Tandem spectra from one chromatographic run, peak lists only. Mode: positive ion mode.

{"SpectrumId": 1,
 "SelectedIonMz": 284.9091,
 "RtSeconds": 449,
 "m_z": [97.0668, 115.9649, 116.9716, 128.1073, 173.9408, 192.1506, 193.8801, 212.8660, 218.8654, 233.9127, 235.8990, 243.1507, 246.9041, 249.9184, 251.9020, 258.8737, 261.8971, 265.1678, 279.8859, 279.9098, 283.1618, 283.2592],
 "y": [43, 34, 38, 36, 36, 36, 36, 34, 43, 33, 29, 64, 36, 47, 33, 34, 59, 57, 48, 47, 71, 100]}

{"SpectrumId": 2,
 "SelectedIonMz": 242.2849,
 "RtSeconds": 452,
 "m_z": [97.0611, 116.9730, 133.9358, 179.0427, 181.9613, 192.8795, 203.0012, 205.0230, 220.9042, 242.2879],
 "y": [5, 4, 11, 6, 4, 4, 2, 4, 3, 100]}

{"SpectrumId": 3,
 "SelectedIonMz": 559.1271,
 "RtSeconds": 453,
 "m_z": [80.9483, 126.0520, 138.0503, 224.0696, 225.0605, 227.0402, 243.0213, 281.0362, 292.7540, 298.0972, 371.3628, 373.1038, 374.1017, 410.6956, 424.9593, 458.7566, 462.4301, 504.6833, 504.8909, 536.8829, 546.4393, 559.1299],
 "y": [5, 4, 4, 4, 4, 5, 4, 5, 4, 6, 4, 6, 8, 5, 5, 4, 4, 4, 4, 4, 6, 100]}

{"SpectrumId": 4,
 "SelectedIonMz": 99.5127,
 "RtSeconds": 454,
 "m_z": [87.0079, 88.0031, 90.0341, 97.0089],
 "y": [39, 96, 43, 100]}

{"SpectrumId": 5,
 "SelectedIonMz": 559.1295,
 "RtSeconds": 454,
 "m_z": [87.0448, 114.0017, 167.0921, 191.9664, 194.0334, 223.0671, 253.2616, 267.0097, 287.0029, 317.0804, 356.0746, 371.1221, 372.1101, 373.0990, 375.0814, 386.7310, 418.8008, 472.9956, 498.4809, 502.3566, 515.1855, 559.1324],
 "y": [4, 4, 4, 4, 3, 5, 4, 3, 3, 3, 9, 3, 4, 6, 5, 3, 3, 3, 6, 3, 4, 100]}

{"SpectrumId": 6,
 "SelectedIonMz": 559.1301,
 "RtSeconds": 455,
 "m_z": [207.0350, 224.0649, 225.0392, 226.0376, 228.9240, 248.9938, 268.9950, 279.1927, 283.0235, 287.0063, 301.0540, 302.0607, 306.2187, 355.0750, 356.0676, 360.0279, 372.1022, 373.1017, 444.0336, 505.1755, 546.8699, 559.1298],
 "y": [4, 5, 8, 2, 2, 3, 3, 3, 2, 3, 10, 3, 4, 3, 3, 3, 7, 6, 3, 3, 3, 100]}

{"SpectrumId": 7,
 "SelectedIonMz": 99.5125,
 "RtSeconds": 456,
 "m_z": [87.0086, 88.0211, 93.9463, 97.0082, 98.0076],
 "y": [26, 16, 13, 100, 16]}

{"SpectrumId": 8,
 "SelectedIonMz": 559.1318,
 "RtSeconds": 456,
 "m_z": [146.0395, 169.0517, 176.1443, 189.1505, 224.0627, 225.0455, 225.0685, 226.0646, 227.0335, 228.0338, 298.7637, 300.0583, 301.0599, 344.0307, 356.0620, 373.1010, 374.1038, 461.3771, 515.1649, 535.3818, 556.2368, 559.1356],
 "y": [3, 4, 3, 3, 3, 10, 6, 5, 6, 4, 3, 8, 11, 4, 7, 17, 4, 6, 3, 3, 3, 100]}

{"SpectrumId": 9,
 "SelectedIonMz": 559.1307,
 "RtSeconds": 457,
 "m_z": [162.9035, 184.8854, 225.0452, 226.0439, 227.0432, 252.8702, 285.0092, 287.0000, 300.0624, 315.0225, 353.8778, 355.0016, 355.0734, 357.0656, 357.3759, 358.0699, 373.1011, 374.1005, 409.2732, 418.1786, 478.7274, 559.1315],
 "y": [4, 4, 10, 5, 6, 5, 4, 6, 5, 4, 4, 5, 14, 12, 5, 5, 16, 5, 4, 5, 4, 100]}

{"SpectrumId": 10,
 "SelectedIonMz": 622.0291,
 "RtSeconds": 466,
 "m_z": [163.0374, 245.9335, 267.9490, 268.8672, 282.8542, 284.9492, 331.9617, 393.9755, 405.7465, 435.9958, 457.9879, 459.7390, 473.2908, 475.9919, 540.0035, 556.4050, 558.0201, 558.8126, 561.1648, 565.3004, 619.3508, 622.0283],
 "y": [7, 10, 6, 8, 6, 8, 6, 12, 7, 6, 6, 6, 8, 7, 7, 12, 9, 8, 7, 6, 8, 100]}

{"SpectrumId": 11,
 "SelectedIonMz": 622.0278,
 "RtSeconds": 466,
 "m_z": [175.1280, 204.1509, 246.9254, 247.8939, 269.9304, 276.8198, 287.9294, 291.9539, 309.9461, 349.2347, 393.9716, 413.9573, 414.9844, 474.8533, 483.7997, 492.6919, 504.7100, 550.1712, 613.6901, 619.3577, 620.3978, 622.0244],
 "y": [14, 8, 5, 5, 7, 5, 6, 5, 6, 5, 6, 7, 8, 7, 5, 5, 6, 5, 6, 5, 6, 100]}

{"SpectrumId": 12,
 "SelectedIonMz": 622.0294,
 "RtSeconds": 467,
 "m_z": [115.9636, 153.0635, 176.1333, 186.9048, 246.9100, 275.2745, 287.9548, 289.9391, 291.9233, 372.8251, 373.9649, 420.7363, 453.7257, 475.9956, 537.0840, 539.6503, 540.0121, 575.6333, 584.6900, 619.3760, 620.3796, 622.0322],
 "y": [10, 7, 6, 6, 8, 9, 12, 11, 7, 8, 8, 6, 6, 7, 7, 9, 6, 6, 6, 10, 9, 100]}

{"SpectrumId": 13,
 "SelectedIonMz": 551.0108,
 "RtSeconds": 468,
 "m_z": [95.0112, 115.9652, 117.9582, 133.9755, 157.9368, 174.0496, 190.8933, 278.8456, 304.9969, 380.0136, 411.9599, 494.2256, 502.7149, 527.9985, 528.5078, 528.9993, 536.8511, 537.0016, 539.4918, 539.9972, 541.4896, 547.4958],
 "y": [38, 51, 99, 29, 40, 34, 36, 34, 40, 31, 38, 30, 32, 92, 31, 47, 34, 100, 57, 53, 54, 30]}

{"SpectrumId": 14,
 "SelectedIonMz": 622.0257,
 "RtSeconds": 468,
 "m_z": [148.8817, 161.9596, 200.8211, 272.8104, 274.9329, 291.1353, 297.8545, 314.9503, 322.9038, 332.9385, 358.9796, 393.8847, 415.8389, 491.9301, 493.1039, 558.6094, 587.3569, 596.8509, 604.5056, 619.3826, 620.3876, 622.0325],
 "y": [8, 11, 8, 11, 21, 10, 11, 9, 12, 9, 11, 10, 10, 8, 10, 12, 8, 10, 9, 18, 9, 100]}

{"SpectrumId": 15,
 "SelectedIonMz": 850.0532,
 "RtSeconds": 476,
 "m_z": [100.0110, 129.9399, 233.1680, 286.0392, 315.9600, 319.9629, 452.6735, 519.6520, 520.6017, 521.5449, 593.6301, 693.9817, 807.8949, 808.0027, 808.8293, 808.8948, 808.9925, 809.9987, 824.9102, 846.6252, 847.6017, 850.0540],
 "y": [6, 8, 7, 5, 5, 8, 6, 6, 7, 8, 7, 7, 10, 100, 5, 5, 11, 6, 6, 6, 7, 58]}

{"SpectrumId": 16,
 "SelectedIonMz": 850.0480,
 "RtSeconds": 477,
 "m_z": [146.9802, 184.8873, 228.9302, 254.9652, 279.1725, 340.7730, 364.8348, 398.7926, 528.0381, 543.9567, 675.9918, 682.6758, 718.5204, 745.5875, 749.9188, 773.9600, 807.8716, 807.9984, 808.1057, 808.9992, 809.9750, 850.0514],
 "y": [5, 5, 5, 6, 6, 7, 6, 6, 5, 9, 6, 6, 6, 5, 5, 5, 9, 100, 6, 19, 5, 59]}

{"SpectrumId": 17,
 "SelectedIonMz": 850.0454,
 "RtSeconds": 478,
 "m_z": [87.0413, 175.9883, 228.9234, 231.9044, 233.9068, 237.9543, 253.2050, 357.9428, 361.2405, 431.9486, 524.9348, 540.6780, 563.9614, 580.5496, 594.9667, 599.6686, 655.9724, 675.9752, 807.9112, 807.9976, 809.0101, 850.0361],
 "y": [6, 7, 8, 7, 7, 6, 8, 7, 9, 8, 7, 10, 9, 7, 7, 8, 11, 12, 11, 100, 10, 17]}

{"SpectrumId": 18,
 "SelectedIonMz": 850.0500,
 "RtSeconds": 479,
 "m_z": [80.9466, 190.9002, 200.0125, 212.0263, 236.9609, 248.9100, 256.9494, 327.9890, 362.2618, 472.9759, 516.6222, 543.9632, 583.9757, 630.1800, 655.9808, 675.9923, 807.9075, 807.9962, 809.0202, 809.9966, 827.8669, 850.0411],
 "y": [7, 6, 8, 8, 8, 11, 7, 6, 9, 6, 7, 10, 10, 7, 6, 9, 8, 100, 15, 7, 8, 45]}

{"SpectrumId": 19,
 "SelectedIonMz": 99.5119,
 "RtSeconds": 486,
 "m_z": [88.0020, 89.0007, 93.0035, 97.0079],
 "y": [100, 31, 35, 86]}

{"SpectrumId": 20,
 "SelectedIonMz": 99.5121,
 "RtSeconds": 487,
 "m_z": [88.0031, 88.0229, 97.0099],
 "y": [21, 55, 100]}

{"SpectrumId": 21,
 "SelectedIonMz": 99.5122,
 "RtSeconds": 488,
 "m_z": [92.9448, 94.9421, 97.0102],
 "y": [12, 14, 100]}

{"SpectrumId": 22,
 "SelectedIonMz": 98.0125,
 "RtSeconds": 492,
 "m_z": [88.0215, 98.0144],
 "y": [15, 100]}

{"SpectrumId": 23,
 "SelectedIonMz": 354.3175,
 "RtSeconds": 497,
 "m_z": [77.0044, 99.0621, 107.0509, 111.0677, 113.0780, 140.8951, 145.0966, 153.0933, 226.9519, 246.2312, 250.2561, 270.9455, 309.3774, 313.2881, 331.2611, 331.3021, 331.8271, 332.3098, 333.0312, 348.8117, 351.8391, 354.3181],
 "y": [16, 11, 8, 13, 8, 10, 10, 8, 8, 11, 7, 10, 10, 17, 13, 100, 11, 12, 8, 8, 17, 77]}

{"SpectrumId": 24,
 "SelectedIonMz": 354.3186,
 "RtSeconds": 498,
 "m_z": [77.0071, 87.0468, 103.0741, 117.0726, 117.9985, 131.0886, 146.0438, 146.1043, 171.1192, 175.0312, 242.8137, 245.1805, 287.9440, 288.9156, 289.1302, 307.8042, 313.2888, 331.3018, 332.2990, 349.3160, 351.8462, 354.3181],
 "y": [10, 10, 10, 17, 11, 11, 11, 16, 12, 10, 14, 14, 12, 11, 12, 21, 16, 100, 41, 16, 17, 95]}

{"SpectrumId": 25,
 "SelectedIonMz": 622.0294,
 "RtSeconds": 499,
 "m_z": [223.8762, 240.0021, 245.9430, 308.9369, 319.7638, 329.9709, 331.9640, 393.9680, 397.2292, 434.6925, 450.6905, 455.9817, 457.2700, 476.0002, 477.9882, 488.7440, 495.7614, 512.0209, 576.9780, 619.3721, 620.3771, 622.0324],
 "y": [8, 9, 11, 8, 6, 7, 9, 10, 6, 9, 6, 6, 7, 11, 6, 13, 6, 6, 7, 17, 14, 100]}

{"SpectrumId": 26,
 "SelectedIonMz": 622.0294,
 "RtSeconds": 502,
 "m_z": [125.9854, 149.0747, 182.8401, 187.9817, 263.1161, 267.9336, 291.0318, 329.9574, 349.9622, 360.7694, 377.7759, 391.9356, 422.2870, 425.7996, 461.9689, 475.9863, 537.6450, 538.7308, 540.0051, 619.2856, 619.3788, 622.0282],
 "y": [8, 11, 9, 8, 8, 8, 10, 8, 9, 11, 8, 9, 10, 13, 9, 11, 10, 9, 13, 10, 10, 100]}

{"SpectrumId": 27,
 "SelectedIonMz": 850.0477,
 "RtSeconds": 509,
 "m_z": [111.0184, 386.7397, 390.8046, 583.9831, 655.9803, 675.9751, 698.6933, 774.3467, 805.5162, 808.0002, 808.9581, 809.0023, 850.0497],
 "y": [4, 4, 4, 5, 5, 6, 4, 5, 5, 100, 4, 10, 26]}

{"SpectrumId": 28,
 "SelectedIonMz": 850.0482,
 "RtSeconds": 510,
 "m_z": [135.1187, 208.9070, 212.9117, 227.0633, 317.9425, 339.9343, 380.9131, 512.2008, 543.9609, 563.9673, 574.6061, 646.5792, 655.9801, 675.8948, 675.9736, 695.5884, 807.8123, 808.0021, 808.9237, 809.0027, 846.5043, 850.0436],
 "y": [7, 5, 5, 6, 8, 8, 6, 5, 5, 8, 6, 6, 5, 6, 10, 6, 6, 100, 7, 10, 5, 54]}

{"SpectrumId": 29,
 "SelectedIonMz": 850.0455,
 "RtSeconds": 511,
 "m_z": [112.0159, 135.0048, 158.9865, 175.9880, 202.9711, 240.9390, 286.8490, 349.8811, 387.2643, 443.8310, 537.8934, 583.9631, 620.5721, 671.8231, 675.9836, 695.9891, 740.0123, 782.9630, 807.9166, 808.0004, 809.0193, 810.0371],
 "y": [7, 8, 10, 8, 8, 9, 10, 8, 7, 9, 9, 8, 10, 7, 16, 8, 7, 7, 12, 100, 22, 8]}

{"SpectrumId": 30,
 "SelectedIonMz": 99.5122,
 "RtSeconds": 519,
 "m_z": [84.3611, 90.5084, 92.8335, 94.7790, 97.0090, 99.5127],
 "y": [11, 20, 16, 10, 100, 42]}

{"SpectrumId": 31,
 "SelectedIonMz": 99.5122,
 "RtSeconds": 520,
 "m_z": [87.0048, 88.0034, 96.9646, 97.0093, 98.0089],
 "y": [18, 100, 20, 94, 32]}

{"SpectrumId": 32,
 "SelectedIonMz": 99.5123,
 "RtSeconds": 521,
 "m_z": [88.0030, 96.9799, 97.0110, 98.0058],
 "y": [43, 12, 100, 11]}

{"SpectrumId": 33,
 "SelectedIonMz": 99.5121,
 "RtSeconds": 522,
 "m_z": [87.0027, 88.0030, 88.9999, 97.0101],
 "y": [10, 9, 8, 100]}

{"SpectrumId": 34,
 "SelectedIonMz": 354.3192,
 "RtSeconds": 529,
 "m_z": [77.0034, 78.8783, 93.0355, 95.0175, 99.0555, 107.0521, 121.0994, 124.0774, 139.1445, 147.0811, 166.0944, 209.1426, 243.0029, 267.2506, 284.1186, 287.2320, 313.2832, 331.2531, 331.3035, 332.3062, 349.3311, 354.3210],
 "y": [16, 14, 7, 7, 6, 16, 7, 8, 7, 7, 8, 8, 6, 6, 6, 8, 8, 16, 100, 43, 6, 98]}

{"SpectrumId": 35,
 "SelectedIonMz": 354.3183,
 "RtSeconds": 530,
 "m_z": [77.0036, 103.0797, 115.9681, 117.0708, 149.0969, 162.9073, 167.1084, 231.2076, 248.9399, 261.0238, 295.2208, 295.8607, 313.2915, 314.2834, 328.3521, 331.3014, 331.9104, 333.2878, 333.3120, 349.3077, 350.3133, 354.3181],
 "y": [10, 11, 14, 12, 11, 17, 14, 10, 13, 9, 11, 10, 36, 12, 10, 100, 11, 17, 15, 26, 13, 95]}

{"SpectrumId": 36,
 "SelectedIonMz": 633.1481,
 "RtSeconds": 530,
 "m_z": [123.0259, 165.1617, 168.0520, 225.0504, 229.0287, 264.0559, 285.0114, 297.0582, 299.0538, 351.1528, 355.0766, 356.0649, 357.0674, 361.0315, 371.1020, 391.0941, 538.1344, 560.1973, 567.8060, 625.5991, 631.4048, 633.1468],
 "y": [3, 5, 4, 4, 4, 4, 4, 4, 11, 3, 3, 10, 4, 10, 12, 3, 3, 5, 5, 4, 6, 100]}

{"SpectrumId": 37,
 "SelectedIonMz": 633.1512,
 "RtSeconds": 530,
 "m_z": [87.0418, 207.0361, 223.0662, 224.0596, 225.0490, 227.0692, 298.3053, 299.0634, 350.8421, 355.0639, 357.0650, 358.0672, 371.1031, 372.0985, 373.1011, 374.0953, 424.4868, 447.1172, 515.0479, 586.5644, 631.4126, 633.1496],
 "y": [2, 2, 3, 4, 3, 3, 2, 4, 2, 3, 5, 2, 6, 3, 4, 4, 2, 3, 2, 2, 4, 100]}

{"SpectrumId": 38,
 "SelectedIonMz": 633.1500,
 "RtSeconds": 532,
 "m_z": [87.0395, 207.0307, 209.0295, 223.0629, 225.0578, 285.0080, 286.0169, 300.0611, 301.0648, 316.2133, 355.0668, 356.0135, 356.0654, 357.0612, 361.0182, 371.1016, 372.1081, 373.0934, 447.1187, 447.5322, 449.1125, 633.1519],
 "y": [2, 3, 2, 3, 4, 3, 3, 3, 5, 2, 4, 2, 3, 3, 2, 7, 7, 9, 3, 2, 3, 100]}

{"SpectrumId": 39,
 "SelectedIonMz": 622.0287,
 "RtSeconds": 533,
 "m_z": [80.9467, 145.0816, 183.9173, 184.0391, 186.0103, 233.1701, 245.0113, 289.9456, 290.9420, 311.9371, 330.0522, 333.9183, 337.9249, 352.7595, 413.9745, 558.0023, 567.1001, 610.5411, 619.3536, 619.4325, 620.3647, 622.0274],
 "y": [4, 4, 6, 4, 4, 4, 5, 8, 4, 5, 4, 4, 5, 5, 5, 4, 6, 4, 13, 6, 6, 100]}

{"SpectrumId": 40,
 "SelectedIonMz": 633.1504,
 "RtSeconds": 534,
 "m_z": [87.0428, 175.1282, 186.1266, 203.1315, 224.0704, 225.0566, 268.9769, 282.0583, 299.0616, 301.0545, 355.0544, 356.0656, 357.0632, 361.0280, 371.0993, 372.0861, 373.0998, 374.0995, 375.0865, 447.1165, 508.6949, 633.1479],
 "y": [5, 2, 3, 3, 6, 2, 3, 3, 3, 5, 2, 2, 4, 2, 3, 2, 10, 4, 2, 4, 3, 100]}

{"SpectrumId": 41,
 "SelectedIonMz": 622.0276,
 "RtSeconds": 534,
 "m_z": [87.0410, 120.0267, 184.8924, 228.9073, 244.8785, 285.8110, 287.9444, 308.8358, 310.0172, 331.9477, 413.9700, 449.9873, 451.0585, 477.9957, 499.6864, 540.0174, 549.8817, 556.8088, 574.8409, 619.3832, 620.3808, 622.0301],
 "y": [24, 12, 8, 8, 7, 10, 10, 8, 12, 10, 11, 8, 12, 14, 10, 20, 8, 10, 10, 19, 11, 100]}

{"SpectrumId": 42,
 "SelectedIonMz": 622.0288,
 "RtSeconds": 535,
 "m_z": [77.0571, 87.0434, 167.0595, 175.1101, 176.1335, 210.9189, 212.9172, 226.0948, 239.9867, 260.9106, 268.9222, 271.9294, 290.9281, 372.7745, 380.3971, 415.9760, 421.3420, 526.6438, 539.9444, 557.7589, 619.3677, 622.0291],
 "y": [5, 20, 6, 6, 7, 6, 5, 6, 5, 5, 5, 6, 5, 7, 9, 9, 5, 5, 5, 5, 5, 100]}

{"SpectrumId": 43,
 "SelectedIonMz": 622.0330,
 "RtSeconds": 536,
 "m_z": [87.0427, 160.0989, 175.1280, 176.9681, 185.9469, 207.9813, 232.9247, 245.9377, 269.9780, 271.9109, 312.9564, 351.9593, 393.9724, 477.9864, 496.0304, 573.3635, 583.6999, 583.9349, 619.3567, 619.4070, 620.3914, 622.0294],
 "y": [27, 7, 7, 7, 8, 7, 11, 9, 11, 8, 9, 10, 11, 8, 8, 10, 11, 7, 19, 15, 8, 100]}

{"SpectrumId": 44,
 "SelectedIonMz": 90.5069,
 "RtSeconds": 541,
 "m_z": [79.8276, 88.0042, 88.0210],
 "y": [83, 100, 56]}

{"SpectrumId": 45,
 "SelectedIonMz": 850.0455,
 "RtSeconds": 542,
 "m_z": [123.0844, 162.9054, 184.0733, 216.9639, 283.9987, 305.9905, 431.9552, 521.5070, 524.6991, 531.6722, 562.1928, 567.7799, 575.3606, 635.9730, 636.9705, 644.5850, 675.9711, 808.0010, 809.0170, 828.7136, 848.5176, 850.0426],
 "y": [7, 5, 7, 8, 5, 8, 12, 5, 6, 6, 6, 8, 6, 5, 5, 5, 11, 100, 13, 5, 5, 33]}

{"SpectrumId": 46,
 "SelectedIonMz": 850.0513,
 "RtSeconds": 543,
 "m_z": [245.9325, 246.9251, 267.9492, 289.1352, 411.9343, 443.1975, 527.7402, 531.2920, 543.9691, 554.0095, 582.3832, 583.9468, 655.9615, 675.9779, 677.8008, 734.8205, 786.4274, 787.7203, 802.4941, 808.0011, 808.9520, 809.0059],
 "y": [12, 6, 5, 5, 5, 7, 5, 5, 5, 5, 7, 5, 7, 8, 6, 7, 6, 5, 5, 100, 6, 29]}

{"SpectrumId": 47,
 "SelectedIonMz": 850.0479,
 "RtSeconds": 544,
 "m_z": [121.0832, 175.9891, 247.9380, 255.0016, 285.1409, 298.9189, 344.9475, 382.7493, 411.9645, 478.3123, 543.9612, 563.9644, 589.6354, 675.9773, 756.7968, 768.5248, 778.4775, 788.5798, 807.9927, 808.9985, 809.1326, 850.0440],
 "y": [8, 10, 8, 10, 7, 9, 11, 7, 10, 7, 10, 8, 7, 9, 7, 12, 7, 8, 100, 26, 9, 40]}

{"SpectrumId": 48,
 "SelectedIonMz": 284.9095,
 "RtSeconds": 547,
 "m_z": [84.0810, 98.0980, 113.1283, 156.0156, 192.8758, 203.0284, 209.8826, 210.8805, 218.9015, 220.8759, 223.8920, 231.9024, 233.9018, 238.8741, 245.8678, 251.9087, 261.8938, 263.8877, 273.8470, 279.9023, 283.1257, 283.2520],
 "y": [18, 20, 18, 14, 18, 20, 15, 30, 24, 17, 13, 15, 28, 24, 14, 38, 100, 23, 16, 38, 18, 14]}

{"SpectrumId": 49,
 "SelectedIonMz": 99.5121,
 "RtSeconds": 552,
 "m_z": [88.0039, 92.9456, 96.9971, 97.0102],
 "y": [100, 32, 29, 53]}

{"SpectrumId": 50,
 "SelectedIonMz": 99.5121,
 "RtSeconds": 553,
 "m_z": [88.0053, 88.5025, 89.9527, 90.5025, 97.0092, 99.5124],
 "y": [45, 25, 11, 14, 100, 77]}

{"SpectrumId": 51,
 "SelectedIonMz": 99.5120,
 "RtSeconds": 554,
 "m_z": [74.9396, 88.0251, 88.0729, 96.0110, 97.0103, 98.0051],
 "y": [8, 10, 10, 12, 100, 10]}

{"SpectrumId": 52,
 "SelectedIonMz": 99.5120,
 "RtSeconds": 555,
 "m_z": [83.9949, 86.5045, 97.0103, 98.0082, 99.5117],
 "y": [10, 16, 49, 14, 100]}

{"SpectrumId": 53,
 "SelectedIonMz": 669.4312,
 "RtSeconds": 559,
 "m_z": [87.0450, 140.0662, 200.1274, 256.9034, 342.7616, 385.7442, 400.2367, 423.7112, 503.6924, 580.6339, 592.3857, 611.7163, 622.0273, 643.5642, 646.9399, 647.9047, 666.5632, 666.8889, 666.9632, 667.3474, 667.4485, 669.4310],
 "y": [10, 6, 3, 4, 3, 3, 3, 5, 3, 3, 4, 5, 3, 3, 4, 4, 3, 3, 17, 3, 16, 100]}

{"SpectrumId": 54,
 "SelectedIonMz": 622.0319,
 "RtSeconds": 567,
 "m_z": [85.1015, 182.9589, 206.1416, 259.1654, 267.0006, 267.9438, 282.2511, 284.8125, 309.9459, 336.9396, 341.7182, 354.9554, 376.7747, 415.9590, 435.8390, 452.7292, 475.9892, 527.3635, 574.9073, 574.9935, 619.3635, 622.0303],
 "y": [8, 7, 10, 7, 10, 8, 9, 9, 6, 9, 6, 9, 7, 9, 7, 7, 11, 7, 7, 7, 33, 100]}

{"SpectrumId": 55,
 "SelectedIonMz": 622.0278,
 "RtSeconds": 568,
 "m_z": [87.0415, 115.9658, 134.9990, 180.8689, 184.8904, 190.8921, 244.0302, 260.1238, 270.9781, 274.9230, 415.9646, 416.9653, 428.7216, 451.3607, 458.7633, 477.9897, 531.6973, 532.8310, 604.9190, 619.3705, 620.3684, 622.0275],
 "y": [6, 5, 5, 7, 5, 8, 4, 4, 7, 5, 5, 6, 5, 5, 4, 6, 6, 5, 4, 10, 9, 100]}

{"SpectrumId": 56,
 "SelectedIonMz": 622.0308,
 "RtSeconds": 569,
 "m_z": [87.0462, 160.1052, 186.0106, 246.9005, 290.9352, 302.7410, 330.9428, 391.9547, 393.9636, 396.9553, 405.1732, 507.2465, 531.0733, 536.5978, 539.9976, 573.3660, 579.9802, 584.5390, 619.0420, 619.3686, 620.3826, 622.0284],
 "y": [13, 8, 8, 8, 12, 10, 9, 8, 14, 8, 8, 10, 11, 12, 16, 13, 10, 9, 9, 20, 13, 100]}

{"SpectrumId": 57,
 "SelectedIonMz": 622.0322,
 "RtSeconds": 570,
 "m_z": [87.0464, 182.9798, 227.9995, 269.9431, 271.0555, 274.9307, 299.9609, 309.9469, 316.7256, 351.7600, 411.7248, 413.9738, 455.9899, 477.9933, 531.3623, 539.9191, 558.6023, 583.4276, 619.2708, 619.3565, 620.3703, 622.0331],
 "y": [5, 6, 5, 7, 4, 8, 5, 5, 5, 5, 5, 10, 5, 6, 5, 5, 6, 5, 5, 24, 6, 100]}

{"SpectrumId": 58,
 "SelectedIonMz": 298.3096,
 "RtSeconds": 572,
 "m_z": [155.1838, 184.8822, 187.2229, 192.8675, 194.8722, 210.8862, 217.8652, 220.9126, 230.8934, 233.9032, 238.9073, 243.8902, 246.9076, 249.8995, 251.9089, 253.1503, 255.8945, 256.9156, 257.9100, 267.9175, 280.3075, 298.3063],
 "y": [7, 7, 5, 5, 5, 5, 6, 8, 5, 21, 5, 5, 5, 6, 12, 4, 5, 17, 5, 5, 4, 100]}

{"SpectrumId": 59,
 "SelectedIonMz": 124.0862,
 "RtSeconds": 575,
 "m_z": [115.9637, 124.0859],
 "y": [23, 100]}

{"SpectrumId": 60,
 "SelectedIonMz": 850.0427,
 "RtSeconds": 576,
 "m_z": [130.0820, 175.9929, 210.9179, 227.9191, 229.0391, 235.0634, 411.9419, 431.9409, 447.6923, 456.9590, 477.7105, 504.6789, 673.7813, 675.9901, 808.0005, 809.0012, 809.9999, 828.7681, 850.0398],
 "y": [4, 5, 4, 5, 5, 4, 8, 5, 5, 4, 5, 4, 4, 12, 100, 10, 9, 5, 35]}

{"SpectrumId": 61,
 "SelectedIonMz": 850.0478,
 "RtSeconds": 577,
 "m_z": [118.0820, 170.0595, 175.9816, 244.8439, 265.0140, 270.9583, 284.0057, 285.0303, 319.9128, 357.9448, 431.9503, 509.3262, 539.8306, 566.8178, 671.8159, 675.9835, 676.0276, 706.9108, 734.4409, 805.5114, 807.9988, 808.9924],
 "y": [5, 8, 5, 5, 5, 5, 8, 6, 7, 5, 5, 6, 5, 5, 6, 7, 6, 7, 7, 5, 100, 14]}

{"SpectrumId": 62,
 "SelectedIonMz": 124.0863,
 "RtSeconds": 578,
 "m_z": [102.9562, 113.9653, 116.9704, 124.0849],
 "y": [7, 6, 16, 100]}

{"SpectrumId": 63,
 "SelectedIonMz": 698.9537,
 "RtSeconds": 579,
 "m_z": [87.0417, 164.9204, 184.0717, 185.0720, 247.2032, 258.1604, 264.3277, 267.8133, 283.1568, 287.1911, 352.7627, 353.9504, 500.9395, 623.4364, 624.6578, 663.7431, 675.4511, 695.9836, 696.0728, 696.4690, 696.9754, 698.9511],
 "y": [12, 4, 15, 4, 6, 4, 5, 4, 5, 4, 5, 4, 6, 5, 5, 4, 16, 23, 6, 15, 10, 100]}

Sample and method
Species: Mus musculus
Instrument: Bruker impact HD (Q-TOF)
Time: embryonic day 17.5
Dataset: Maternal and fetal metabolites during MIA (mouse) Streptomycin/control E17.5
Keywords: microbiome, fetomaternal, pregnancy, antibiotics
